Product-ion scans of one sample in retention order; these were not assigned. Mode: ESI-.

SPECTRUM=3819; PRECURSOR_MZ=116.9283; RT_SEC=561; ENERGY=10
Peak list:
56.943(16),72.046(17),95.093(34),98.070(19),100.090(12),
100.925(19),116.929(100)
//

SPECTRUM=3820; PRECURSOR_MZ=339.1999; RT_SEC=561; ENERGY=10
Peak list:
183.014(52),197.154(24),254.887(27),302.093(19),339.199(100)
//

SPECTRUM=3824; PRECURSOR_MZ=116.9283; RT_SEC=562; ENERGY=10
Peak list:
99.926(45),102.934(45),116.928(100)
//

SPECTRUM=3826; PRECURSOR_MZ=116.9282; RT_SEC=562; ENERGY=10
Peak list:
53.960(28),68.991(30),99.925(66),104.904(20),116.928(100)
//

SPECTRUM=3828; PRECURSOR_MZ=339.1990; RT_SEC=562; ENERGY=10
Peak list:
145.942(6),183.012(20),186.854(11),235.878(9),294.797(7),
315.251(6),339.198(100)
//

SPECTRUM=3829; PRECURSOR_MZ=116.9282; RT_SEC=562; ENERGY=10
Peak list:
99.926(100),116.929(63)
//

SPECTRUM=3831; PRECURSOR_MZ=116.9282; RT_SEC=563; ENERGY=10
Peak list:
59.044(59),60.031(23),63.926(79),72.945(44),73.042(82),
73.048(26),93.053(38),99.133(59),100.927(39),101.989(43),
107.897(100),112.914(59),116.927(100)
//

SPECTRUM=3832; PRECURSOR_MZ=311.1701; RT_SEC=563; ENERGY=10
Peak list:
86.975(47),174.957(51),196.867(51),219.936(33),230.045(47),
230.067(49),230.775(36),230.806(47),268.822(100),293.211(56),
311.169(67)
//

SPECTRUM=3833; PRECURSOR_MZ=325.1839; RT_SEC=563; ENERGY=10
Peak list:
102.931(32),145.941(76),183.014(34),200.983(26),252.859(39),
325.186(100)
//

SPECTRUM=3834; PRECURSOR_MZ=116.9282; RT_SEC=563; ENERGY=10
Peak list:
66.498(61),99.926(29),116.925(100),116.930(33)
//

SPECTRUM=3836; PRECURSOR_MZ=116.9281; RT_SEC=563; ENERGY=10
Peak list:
56.945(15),62.989(6),64.067(33),95.063(14),95.988(19),
98.982(8),99.925(41),100.924(2),100.928(15),105.143(19),
106.914(11),114.999(41),116.927(100),116.932(21)
//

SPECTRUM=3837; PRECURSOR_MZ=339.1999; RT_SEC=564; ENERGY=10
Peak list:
170.031(58),207.875(42),216.988(49),231.819(43),250.836(72),
339.195(34),339.201(100)
//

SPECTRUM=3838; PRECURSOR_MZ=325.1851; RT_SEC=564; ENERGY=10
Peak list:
129.018(100),180.907(17),280.964(38),283.231(42)
//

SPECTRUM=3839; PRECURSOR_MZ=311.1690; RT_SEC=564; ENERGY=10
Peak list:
130.965(22),242.351(8),264.152(11),311.168(100)
//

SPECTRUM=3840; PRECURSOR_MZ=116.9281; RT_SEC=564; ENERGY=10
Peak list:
96.560(89),99.928(31),116.928(100)
//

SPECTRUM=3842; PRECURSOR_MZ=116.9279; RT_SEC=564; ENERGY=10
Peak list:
75.916(56),82.878(24),91.893(51),99.925(19),99.930(14),
101.925(13),114.956(29),116.927(100)
//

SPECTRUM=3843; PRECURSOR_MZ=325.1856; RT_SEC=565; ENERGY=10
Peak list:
102.933(29),161.004(33),166.869(29),212.816(47),306.871(74),
325.183(100)
//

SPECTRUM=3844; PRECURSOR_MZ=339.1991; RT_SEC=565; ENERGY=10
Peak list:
150.168(100),170.005(19),183.018(45),197.030(24),206.896(12)
//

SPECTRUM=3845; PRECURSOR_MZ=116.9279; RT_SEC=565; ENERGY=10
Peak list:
51.208(13),81.083(28),99.926(25),116.928(100)
//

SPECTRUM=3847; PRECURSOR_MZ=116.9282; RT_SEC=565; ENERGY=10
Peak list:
70.972(46),72.951(28),86.066(23),94.099(17),99.931(21),
100.935(13),111.122(11),114.837(15),116.930(100)
//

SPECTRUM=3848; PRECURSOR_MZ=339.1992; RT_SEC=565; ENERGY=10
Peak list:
339.199(100)
//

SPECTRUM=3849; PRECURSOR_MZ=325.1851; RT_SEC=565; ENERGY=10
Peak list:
102.934(10),174.954(18),226.868(38),262.845(24),325.189(100)
//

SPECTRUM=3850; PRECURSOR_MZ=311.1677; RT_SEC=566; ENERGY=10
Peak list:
100.929(29),172.887(61),183.012(100),247.115(69),247.816(59),
311.167(67)
//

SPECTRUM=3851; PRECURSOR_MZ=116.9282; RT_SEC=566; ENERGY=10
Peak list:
99.924(71),116.929(100)
//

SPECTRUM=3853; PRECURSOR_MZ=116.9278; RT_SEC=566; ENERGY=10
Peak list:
53.926(15),75.004(35),75.879(37),99.924(100),101.932(27),
107.142(26),116.928(65)
//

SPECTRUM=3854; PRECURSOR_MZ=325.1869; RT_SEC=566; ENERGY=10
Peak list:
77.009(21),107.858(73),119.050(31),183.011(29),195.912(21),
198.033(71),261.084(100),325.182(91)
//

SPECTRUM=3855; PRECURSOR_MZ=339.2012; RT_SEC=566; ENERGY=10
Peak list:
183.013(92),300.810(32),339.197(100)
//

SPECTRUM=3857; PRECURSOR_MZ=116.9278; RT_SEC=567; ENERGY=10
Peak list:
99.925(25),116.928(100)
//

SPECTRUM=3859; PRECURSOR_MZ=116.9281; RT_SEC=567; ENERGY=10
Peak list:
64.949(34),69.932(43),82.874(100),96.905(12),99.925(52),
110.906(13),116.928(40)
//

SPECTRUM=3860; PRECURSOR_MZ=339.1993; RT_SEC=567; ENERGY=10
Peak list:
113.939(23),120.051(31),183.014(25),184.843(13),195.183(25),
298.130(9),309.946(14),339.204(100)
//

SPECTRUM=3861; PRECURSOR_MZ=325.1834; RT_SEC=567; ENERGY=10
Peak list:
146.923(96),190.854(100),309.763(54),310.035(52),325.181(78)
//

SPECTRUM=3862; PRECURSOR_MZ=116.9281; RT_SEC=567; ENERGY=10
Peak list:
116.930(100)
//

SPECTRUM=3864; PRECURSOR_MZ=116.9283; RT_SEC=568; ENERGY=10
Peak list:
86.914(16),88.078(8),99.926(27),99.930(21),112.146(12),
116.928(100)
//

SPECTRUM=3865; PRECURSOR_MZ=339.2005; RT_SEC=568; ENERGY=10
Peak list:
162.883(12),183.013(41),269.893(18),339.198(100)
//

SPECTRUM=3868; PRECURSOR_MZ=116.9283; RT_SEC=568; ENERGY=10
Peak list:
99.923(19),99.938(6),101.928(6),116.927(100)
//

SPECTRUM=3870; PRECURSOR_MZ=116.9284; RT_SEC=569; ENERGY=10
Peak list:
74.981(72),76.881(76),81.998(100),84.946(31),88.957(60),
99.085(79),99.924(74),109.988(25),111.038(39),116.931(42)
//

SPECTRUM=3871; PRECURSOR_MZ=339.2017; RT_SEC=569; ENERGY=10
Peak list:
140.030(9),206.893(16),222.844(16),244.195(17),255.011(20),
302.810(11),339.202(100)
//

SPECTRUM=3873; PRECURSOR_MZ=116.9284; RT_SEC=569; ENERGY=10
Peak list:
78.078(38),99.926(100),116.926(42),116.932(38)
//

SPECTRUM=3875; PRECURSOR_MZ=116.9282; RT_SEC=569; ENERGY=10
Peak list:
69.888(35),69.976(29),83.910(100),85.973(24),91.029(51),
99.925(59),107.945(33),111.854(24),116.928(76)
//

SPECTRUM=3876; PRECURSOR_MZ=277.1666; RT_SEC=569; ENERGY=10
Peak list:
199.848(42),233.100(27),233.105(68),235.099(13),277.167(100)
//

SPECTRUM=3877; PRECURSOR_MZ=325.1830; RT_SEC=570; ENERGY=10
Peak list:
132.933(19),183.011(22),184.021(16),197.027(15),282.855(10),
325.187(100)
//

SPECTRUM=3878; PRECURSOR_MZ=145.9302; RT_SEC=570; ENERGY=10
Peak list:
99.011(100)
//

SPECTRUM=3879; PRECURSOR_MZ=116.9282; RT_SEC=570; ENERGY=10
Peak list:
99.926(67),100.924(24),101.924(27),116.927(100)
//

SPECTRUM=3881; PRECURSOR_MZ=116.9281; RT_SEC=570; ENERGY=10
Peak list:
86.866(18),89.934(44),94.906(12),99.027(16),99.925(38),
108.862(23),116.929(100)
//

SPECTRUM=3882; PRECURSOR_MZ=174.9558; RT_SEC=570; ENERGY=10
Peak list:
53.260(26),65.646(100)
//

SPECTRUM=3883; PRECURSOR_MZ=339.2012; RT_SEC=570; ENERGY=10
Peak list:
204.266(31),265.129(21),275.237(88),339.199(100)
//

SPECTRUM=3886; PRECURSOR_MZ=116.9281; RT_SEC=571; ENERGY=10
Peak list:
116.928(100)
//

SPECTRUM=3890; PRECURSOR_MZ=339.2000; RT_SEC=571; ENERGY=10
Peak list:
156.061(38),230.882(100),297.247(19),339.200(74)
//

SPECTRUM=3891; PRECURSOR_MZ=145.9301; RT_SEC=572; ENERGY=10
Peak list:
81.446(94),106.042(100)
//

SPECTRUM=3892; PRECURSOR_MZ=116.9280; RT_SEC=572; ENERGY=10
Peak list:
99.924(100)
//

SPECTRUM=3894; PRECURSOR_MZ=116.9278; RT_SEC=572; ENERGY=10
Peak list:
61.085(18),62.065(16),80.988(26),93.932(34),99.127(22),
99.926(14),99.931(73),106.087(40),116.926(66),116.931(100)
//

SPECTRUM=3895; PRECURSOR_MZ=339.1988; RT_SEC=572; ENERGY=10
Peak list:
183.010(45),206.896(23),214.188(100),339.196(73)
//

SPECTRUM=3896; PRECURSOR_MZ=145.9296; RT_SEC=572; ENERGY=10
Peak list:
54.127(100),55.623(69)
//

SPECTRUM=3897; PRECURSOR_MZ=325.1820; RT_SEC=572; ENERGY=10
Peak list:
102.933(12),116.929(11),146.924(21),183.011(18),262.863(34),
267.105(27),325.181(100)
//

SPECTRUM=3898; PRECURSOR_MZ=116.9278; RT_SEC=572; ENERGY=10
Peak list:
99.926(16),116.928(100)
//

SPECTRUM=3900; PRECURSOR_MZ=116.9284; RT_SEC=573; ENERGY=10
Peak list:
56.079(13),61.050(15),83.023(13),99.925(18),102.937(16),
103.852(19),103.892(11),104.995(23),107.063(16),108.072(20),
109.085(18),116.928(100)
//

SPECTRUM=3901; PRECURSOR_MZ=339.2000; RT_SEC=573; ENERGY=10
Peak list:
113.948(12),119.049(13),138.910(13),183.014(7),255.203(52),
273.083(8),279.872(10),318.186(8),339.198(100)
//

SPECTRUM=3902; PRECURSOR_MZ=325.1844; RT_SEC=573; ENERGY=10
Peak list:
116.930(43),174.953(23),268.980(28),293.208(14),325.185(100)
//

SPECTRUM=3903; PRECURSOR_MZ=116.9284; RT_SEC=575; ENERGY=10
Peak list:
116.928(100),117.426(24)
//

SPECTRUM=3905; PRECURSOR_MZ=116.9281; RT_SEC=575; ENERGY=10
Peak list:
70.939(9),75.964(8),76.046(16),79.064(17),86.934(12),
99.921(4),99.926(26),109.907(16),111.964(7),116.928(100),
116.932(37)
//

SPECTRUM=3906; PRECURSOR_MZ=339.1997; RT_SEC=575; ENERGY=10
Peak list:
103.942(15),159.945(40),183.012(100),184.017(49),192.021(18),
192.992(20),278.302(32),307.831(15),339.195(46)
//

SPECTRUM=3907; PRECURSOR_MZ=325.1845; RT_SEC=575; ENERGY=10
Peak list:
183.009(18),184.013(4),192.218(7),192.940(7),325.184(100)
//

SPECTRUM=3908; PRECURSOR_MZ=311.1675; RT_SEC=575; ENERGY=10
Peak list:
100.934(59),174.957(39),183.011(32),227.048(20),311.167(100)
//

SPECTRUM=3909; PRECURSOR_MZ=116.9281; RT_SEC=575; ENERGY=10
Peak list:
99.925(36),100.659(59),116.925(87),116.930(100)
//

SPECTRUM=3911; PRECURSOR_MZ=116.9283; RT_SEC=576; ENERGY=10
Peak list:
71.983(100),79.090(20),79.991(26),89.038(18),99.925(56),
106.909(60),116.928(70)
//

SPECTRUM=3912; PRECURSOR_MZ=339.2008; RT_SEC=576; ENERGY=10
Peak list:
183.015(62),185.015(12),259.095(46),339.201(100)
//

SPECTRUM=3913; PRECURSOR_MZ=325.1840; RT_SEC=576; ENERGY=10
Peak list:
174.957(20),183.014(44),192.929(39),325.184(100)
//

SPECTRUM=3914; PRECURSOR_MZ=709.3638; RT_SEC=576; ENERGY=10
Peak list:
171.136(52),425.167(37),427.164(24),539.362(44),570.579(33),
579.295(12),663.355(32),664.349(25),664.360(15),709.366(100)
//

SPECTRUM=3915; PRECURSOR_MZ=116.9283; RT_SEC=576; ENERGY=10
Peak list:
100.927(100)
//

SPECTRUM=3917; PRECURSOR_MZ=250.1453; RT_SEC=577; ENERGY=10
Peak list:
52.065(10),66.986(4),74.942(3),98.881(4),125.988(7),
130.946(3),143.914(6),145.014(4),148.052(7),155.986(3),
178.002(3),185.069(2),186.108(4),201.121(3),205.045(3),
208.149(3),209.788(17),250.143(100)
//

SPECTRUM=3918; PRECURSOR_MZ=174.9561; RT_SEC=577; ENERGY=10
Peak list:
86.974(100)
//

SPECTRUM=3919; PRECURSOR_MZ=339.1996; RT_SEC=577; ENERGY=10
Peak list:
176.876(21),183.016(15),192.989(5),208.869(6),254.087(9),
281.122(17),339.198(100)
//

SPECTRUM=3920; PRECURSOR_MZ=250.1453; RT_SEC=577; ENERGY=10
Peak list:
153.930(2),179.192(1),234.115(5),235.119(3),242.867(1),
250.144(100)
//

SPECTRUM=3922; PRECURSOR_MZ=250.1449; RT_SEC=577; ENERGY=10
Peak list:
52.012(3),53.898(3),96.853(2),98.895(3),106.120(4),
132.939(3),143.059(2),151.975(2),166.794(3),203.804(2),
203.872(2),207.780(1),208.083(2),220.092(7),220.142(3),
234.101(2),235.124(4),250.146(100)
//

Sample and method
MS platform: Waters SYNAPT G2-S
